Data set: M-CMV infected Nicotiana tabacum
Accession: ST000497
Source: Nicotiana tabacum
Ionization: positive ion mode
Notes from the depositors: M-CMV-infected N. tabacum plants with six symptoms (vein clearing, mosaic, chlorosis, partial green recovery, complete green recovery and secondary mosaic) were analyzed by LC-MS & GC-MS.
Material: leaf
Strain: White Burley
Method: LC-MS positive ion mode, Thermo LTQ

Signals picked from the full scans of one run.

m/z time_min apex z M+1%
987.9 6.17 2.7e4 - -
223.8 6.17 2.6e4 - -
837.9 6.17 2.2e4 - -
849.7 6.17 2.2e4 - -
998.9 6.17 1.8e4 1 69
230.3 6.17 1.7e4 - -
919.6 6.17 1.7e4 - -
892.0 6.17 1.7e4 - -
883.5 6.17 1.6e4 - -
598.8 6.17 1.6e4 - -
721.9 6.17 1.6e4 - -
764.9 6.17 1.5e4 - -
785.8 6.17 1.5e4 - -
967.9 6.18 5.7e4 1 53
980.2 6.18 4.5e4 - -
586.5 6.18 2.2e4 - -
945.0 6.18 1.8e4 - -
629.4 6.18 1.7e4 1 52
889.9 6.18 1.6e4 - -
886.7 6.18 5.4e4 - -
823.6 6.18 3.2e4 - -
848.0 6.18 2.4e4 - -
663.8 6.18 2.3e4 - -
786.6 6.18 1.8e4 - -
943.8 6.18 1.5e4 - -
951.7 6.18 1.3e4 1 74
697.9 6.18 1.3e4 - -
615.7 6.19 4.1e4 1 50
854.4 6.19 3.9e4 - -
879.1 6.19 3.8e4 - -
962.5 6.19 3.1e4 1 60
797.9 6.19 2.9e4 - -
806.8 6.19 2.6e4 1 52
984.3 6.19 1.9e4 1 67
927.9 6.19 1.8e4 - -
986.4 6.19 1.5e4 - -
840.8 6.19 1.3e4 - -
997.8 6.20 2.1e4 - -
836.7 6.20 2.0e4 - -
884.7 6.20 1.9e4 - -
